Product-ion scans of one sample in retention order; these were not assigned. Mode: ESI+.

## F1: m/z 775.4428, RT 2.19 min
# Big peaks (> 40 %)
399.207
# Mid-size peaks (10–40 %)
157.058	400.206
# Small peaks (≤ 10 %)
369.191	387.204	389.224	403.205	427.201	431.201	590.787	622.029	705.972

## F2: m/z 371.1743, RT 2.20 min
# Big peaks (> 40 %)
198.081	296.125	371.172
# Mid-size peaks (10–40 %)
247.916	297.128
# Small peaks (≤ 10 %)
120.948	183.057	185.069	203.042	229.906	230.087	243.919	271.918	279.109	281.092	297.974	338.933	339.149	345.167	353.948	369.158	369.191

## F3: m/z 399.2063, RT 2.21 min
# Big peaks (> 40 %)
399.207
# Mid-size peaks (10–40 %)
115.929	339.184
# Small peaks (≤ 10 %)
113.933	130.971	133.941	135.056	148.989	163.052	224.922	270.939	296.920	317.977	340.179	342.190	343.172	343.226	357.193	373.963	375.946

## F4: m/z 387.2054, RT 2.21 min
# Big peaks (> 40 %)
387.205
# Small peaks (≤ 10 %)
128.935	142.051	155.054	189.071	218.080	269.023	287.115	323.147	339.179	342.198	343.177	345.193	353.162	355.140	357.153	357.192	369.194

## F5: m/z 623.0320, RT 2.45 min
# Big peaks (> 40 %)
540.004	623.032
# Mid-size peaks (10–40 %)
393.963	413.970	415.966	455.983	475.988	477.986	541.007	558.016
# Small peaks (≤ 10 %)
287.934	289.930	290.915	331.943	333.939	351.951	353.946	373.956	457.976	478.982

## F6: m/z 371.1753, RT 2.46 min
# Big peaks (> 40 %)
325.129	371.172
# Mid-size peaks (10–40 %)
339.145	355.180
# Small peaks (≤ 10 %)
120.948	247.914	255.120	257.098	257.137	271.920	276.969	289.971	311.927	326.139	337.166	340.152	353.167	355.945	369.163

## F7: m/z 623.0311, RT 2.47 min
# Big peaks (> 40 %)
540.004	623.031
# Mid-size peaks (10–40 %)
331.943	393.963	413.970	415.966	455.982	475.989	477.984	558.015
# Small peaks (≤ 10 %)
289.930	351.950	353.945	395.957	457.979	541.006

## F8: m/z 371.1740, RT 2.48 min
# Big peaks (> 40 %)
325.128
# Mid-size peaks (10–40 %)
326.133	339.145	371.173
# Small peaks (≤ 10 %)
119.055	120.949	143.060	145.080	163.088	187.053	195.099	247.915	253.105	254.911	255.117	269.101	279.158	309.173	311.111	327.991	329.169	353.158	355.178	369.157	369.198

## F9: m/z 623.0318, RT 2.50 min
# Big peaks (> 40 %)
540.004	623.031
# Mid-size peaks (10–40 %)
331.944	393.964	413.969	415.966	455.982	475.989	477.984	558.015
# Small peaks (≤ 10 %)
269.921	289.929	311.935	329.947	351.951	353.945	373.955	395.959	457.977	478.980	541.008	559.016

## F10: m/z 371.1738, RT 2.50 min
# Big peaks (> 40 %)
325.129
# Mid-size peaks (10–40 %)
247.917	326.133	339.146	355.177	369.154	369.191	371.175
# Small peaks (≤ 10 %)
134.007	175.093	189.078	203.044	245.101	255.118	274.921	327.178	331.946	353.949	356.187

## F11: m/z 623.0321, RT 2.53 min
# Big peaks (> 40 %)
540.004	623.032
# Mid-size peaks (10–40 %)
393.963	413.970	415.966	455.982	475.989	477.986	558.015
# Small peaks (≤ 10 %)
269.923	287.934	289.930	331.943	333.940	351.951	353.946	373.956	395.960	457.978	478.982	541.004

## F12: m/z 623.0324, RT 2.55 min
# Big peaks (> 40 %)
540.004	623.031
# Mid-size peaks (10–40 %)
393.963	413.971	415.966	455.981	475.989	477.985	558.015
# Small peaks (≤ 10 %)
287.934	289.930	291.926	329.947	331.943	351.951	353.946	373.955	395.959	457.979	478.986	541.006

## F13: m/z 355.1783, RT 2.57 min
# Big peaks (> 40 %)
355.176
# Mid-size peaks (10–40 %)
353.164
# Small peaks (≤ 10 %)
105.041	109.070	116.956	145.076	157.078	159.092	177.105	183.098	252.892	337.163	339.184

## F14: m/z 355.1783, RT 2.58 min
# Big peaks (> 40 %)
355.178
# Mid-size peaks (10–40 %)
337.165	339.181	353.165
# Small peaks (≤ 10 %)
81.036	90.941	105.039	119.056	133.077	135.055	145.074	153.066	161.076	172.968	182.072	227.193	276.878

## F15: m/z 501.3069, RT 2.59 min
# Big peaks (> 40 %)
185.086
# Mid-size peaks (10–40 %)
156.057	186.090
# Small peaks (≤ 10 %)
157.058

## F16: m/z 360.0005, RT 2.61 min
# Big peaks (> 40 %)
133.075	143.060	357.195	358.195
# Mid-size peaks (10–40 %)
107.053	109.034	121.035	126.080	135.087	145.076	151.050	168.069	173.114	186.106	199.126	214.904	227.083	233.096	234.129	245.139	316.213	338.905	339.188	341.196

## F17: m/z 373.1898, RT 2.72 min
# Big peaks (> 40 %)
373.189
# Mid-size peaks (10–40 %)
133.073	270.961	353.944	355.183	371.174
# Small peaks (≤ 10 %)
58.922	131.057	145.078	159.057	159.092	163.047	187.086	290.971	325.166	341.163	353.163	356.193	357.202

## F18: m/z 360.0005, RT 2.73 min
# Big peaks (> 40 %)
133.074	145.075	357.193	358.198
# Mid-size peaks (10–40 %)
95.056	105.038	118.047	119.056	128.039	143.056	147.095	157.076	159.056	169.076	173.038	173.109	175.054	182.082	183.095	185.110	189.105	196.102	197.114	199.127	211.094	213.115	221.115	223.130	277.148	281.150	299.187	301.166	313.212	317.201	331.183	339.187

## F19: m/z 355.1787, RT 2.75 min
# Big peaks (> 40 %)
355.178
# Mid-size peaks (10–40 %)
337.171	339.180
# Small peaks (≤ 10 %)
112.082	117.040	119.056	121.071	125.068	133.074	147.057	150.074	163.092	171.093	189.079	222.908	267.163	304.932	338.166

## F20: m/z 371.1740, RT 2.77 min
# Big peaks (> 40 %)
371.174
# Mid-size peaks (10–40 %)
123.053	201.069	247.918	299.113	339.149	340.146	341.164	353.164	355.178	369.168
# Small peaks (≤ 10 %)
119.056	147.092	149.071	171.090	173.068	187.052	195.099	267.936	269.918	270.960	297.975	301.123	311.939	345.191

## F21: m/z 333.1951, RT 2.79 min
# Big peaks (> 40 %)
135.054	333.194
# Mid-size peaks (10–40 %)
93.038	95.017	105.040	107.055	119.057	121.037	121.072	123.051	131.057	133.074	137.070	143.059	145.076	147.055	147.091	149.072	157.077	159.092	161.071	169.077	175.092	183.095	197.113	213.107
# Small peaks (≤ 10 %)
91.021	109.034	122.045	136.059	151.052	155.060	159.057	165.068	171.095	173.074

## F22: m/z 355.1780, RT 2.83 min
# Big peaks (> 40 %)
355.178
# Mid-size peaks (10–40 %)
337.164
# Small peaks (≤ 10 %)
91.022	105.039	109.034	133.073	159.088	222.885	239.081	304.983	311.183	338.170	339.181	353.167

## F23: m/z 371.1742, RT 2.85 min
# Big peaks (> 40 %)
355.179	369.160	371.175
# Mid-size peaks (10–40 %)
105.040	134.006	187.048	201.071	203.127	243.120	243.919	271.113	301.126	313.130	313.932	325.133	339.145	340.154	353.162	354.167	356.185
# Small peaks (≤ 10 %)
100.939	178.142	201.105	247.922	341.165

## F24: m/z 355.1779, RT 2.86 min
# Big peaks (> 40 %)
355.179
# Mid-size peaks (10–40 %)
337.165
# Small peaks (≤ 10 %)
117.044	133.076	145.027	159.094	165.025	170.086	233.066	255.048	273.097	285.124	313.193	315.176	327.180	338.174	339.181	353.161

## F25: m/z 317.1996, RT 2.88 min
# Big peaks (> 40 %)
91.021	93.038	105.040	107.055	119.057	131.058	133.073	145.075	157.077	159.093	161.072	169.078	171.095
# Mid-size peaks (10–40 %)
81.036	95.053	109.072	117.040	121.072	135.053	135.090	143.059	147.055	147.091	149.072	155.062	156.070	159.055	161.109	173.110	175.089	177.070	181.078	183.096	189.109	197.111	209.112

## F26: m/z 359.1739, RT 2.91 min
# Big peaks (> 40 %)
357.194	359.172
# Mid-size peaks (10–40 %)
339.183
# Small peaks (≤ 10 %)
91.022	95.054	105.037	119.058	129.042	143.059	145.072	147.052	147.096	156.069	157.040	157.077	183.092	189.064	201.076	207.097	215.127	236.948	237.152	244.120	281.178	297.981	340.183	341.195	345.193

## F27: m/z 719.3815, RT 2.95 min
# Big peaks (> 40 %)
371.210
# Mid-size peaks (10–40 %)
371.177	372.213	387.206
# Small peaks (≤ 10 %)
296.127	297.131	353.161	354.170	355.181	357.198	369.155	369.193	373.192	385.189	388.210	399.207	401.222

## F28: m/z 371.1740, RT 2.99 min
# Big peaks (> 40 %)
371.174
# Mid-size peaks (10–40 %)
327.148	369.158
# Small peaks (≤ 10 %)
201.069	230.906	231.120	260.130	271.922	290.909	297.979	309.940	313.935	339.181	341.153	353.161	353.951	354.171	355.179	369.193	369.309

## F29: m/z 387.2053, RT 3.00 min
# Big peaks (> 40 %)
387.204
# Mid-size peaks (10–40 %)
385.189
# Small peaks (≤ 10 %)
81.036	109.037	136.064	147.095	163.047	171.027	171.095	245.096	247.118	259.123	282.146	313.161	327.191	341.165	343.191	353.952	369.158	369.222	371.213	385.151

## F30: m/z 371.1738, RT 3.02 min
# Big peaks (> 40 %)
369.157	371.174
# Mid-size peaks (10–40 %)
105.038	247.917	355.179	369.194
# Small peaks (≤ 10 %)
100.941	121.074	123.014	131.059	133.071	136.058	157.077	212.090	297.172	307.126	325.165	327.138	331.941	343.183	354.170

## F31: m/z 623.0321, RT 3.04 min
# Big peaks (> 40 %)
540.003	623.031
# Mid-size peaks (10–40 %)
393.964	413.970	455.982	475.989	477.985	558.014
# Small peaks (≤ 10 %)
289.929	291.926	331.943	351.949	353.946	415.968	457.977	541.005	559.017

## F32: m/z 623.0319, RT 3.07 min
# Big peaks (> 40 %)
540.003	623.032
# Mid-size peaks (10–40 %)
331.943	393.962	413.970	415.966	455.982	475.990	477.984	558.015
# Small peaks (≤ 10 %)
269.922	289.930	290.914	291.924	351.950	353.945	373.955	395.959	457.979	478.982	541.006

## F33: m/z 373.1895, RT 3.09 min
# Big peaks (> 40 %)
371.173	373.188
# Mid-size peaks (10–40 %)
145.077	247.918	355.180
# Small peaks (≤ 10 %)
79.021	100.940	107.056	135.054	169.083	183.096	195.094	203.086	213.070	219.082	289.178	297.973	306.977	309.943	313.932	327.176	329.174	332.932	353.946	356.183

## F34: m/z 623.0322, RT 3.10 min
# Big peaks (> 40 %)
540.004	623.032
# Mid-size peaks (10–40 %)
393.963	413.969	415.966	455.982	475.989	477.984	541.007	558.015
# Small peaks (≤ 10 %)
269.923	289.929	290.914	331.944	351.951	353.946	373.955	457.978	478.985	559.016

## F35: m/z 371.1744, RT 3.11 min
# Big peaks (> 40 %)
339.146	371.173
# Mid-size peaks (10–40 %)
119.057	120.947	187.048	201.069	243.120	258.969	271.116	340.149	351.949	353.164	355.172	369.162	369.190
# Small peaks (≤ 10 %)
205.065	244.123	247.916	253.063	271.914	309.169	325.172	327.142	354.167	355.954

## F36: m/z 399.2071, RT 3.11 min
# Big peaks (> 40 %)
399.206
# Mid-size peaks (10–40 %)
115.930	133.942	144.056	339.183	357.191	397.196
# Small peaks (≤ 10 %)
93.037	105.041	123.050	130.972	131.051	133.073	171.095	249.133	250.927	262.924	313.202	332.938	340.181	341.203	360.213

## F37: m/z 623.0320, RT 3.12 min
# Big peaks (> 40 %)
540.004	623.031
# Mid-size peaks (10–40 %)
331.943	393.962	413.970	415.965	455.982	475.990	477.985	558.015
# Small peaks (≤ 10 %)
289.931	351.950	457.980	478.982	541.004

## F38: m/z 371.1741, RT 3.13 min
# Big peaks (> 40 %)
243.119	339.146	355.177	371.173
# Mid-size peaks (10–40 %)
58.924	134.006	138.960	187.052	199.129	201.069	219.082	247.919	271.116	309.175	311.939	313.931	327.145	331.944	353.165	354.168	355.942	369.155	369.190
# Small peaks (≤ 10 %)
117.041

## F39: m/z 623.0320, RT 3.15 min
# Big peaks (> 40 %)
540.004	623.031
# Mid-size peaks (10–40 %)
393.963	413.970	415.965	455.982	475.989	477.985	558.015
# Small peaks (≤ 10 %)
287.934	289.930	331.944	351.950	457.979	541.007

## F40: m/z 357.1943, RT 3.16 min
# Big peaks (> 40 %)
357.196
# Mid-size peaks (10–40 %)
157.075	181.079	313.202	339.182	355.180
# Small peaks (≤ 10 %)
90.944	105.040	128.114	131.061	133.075	135.053	137.032	141.043	143.057	147.092	149.068	155.064	159.092	175.087	179.071	206.103	209.115	242.929	246.122	251.161	296.195	297.171	308.915	313.172	318.873	319.143	340.200

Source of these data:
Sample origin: Lobophytum sp.
Mass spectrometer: maXis
Study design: Extracts of soft corals of the genus Lobophytum collected at Sabang Island were profiled by LC-MS/MS for diterpenes (cembranoids) and analysed by molecular networking.
Material: soft coral extract
Dataset: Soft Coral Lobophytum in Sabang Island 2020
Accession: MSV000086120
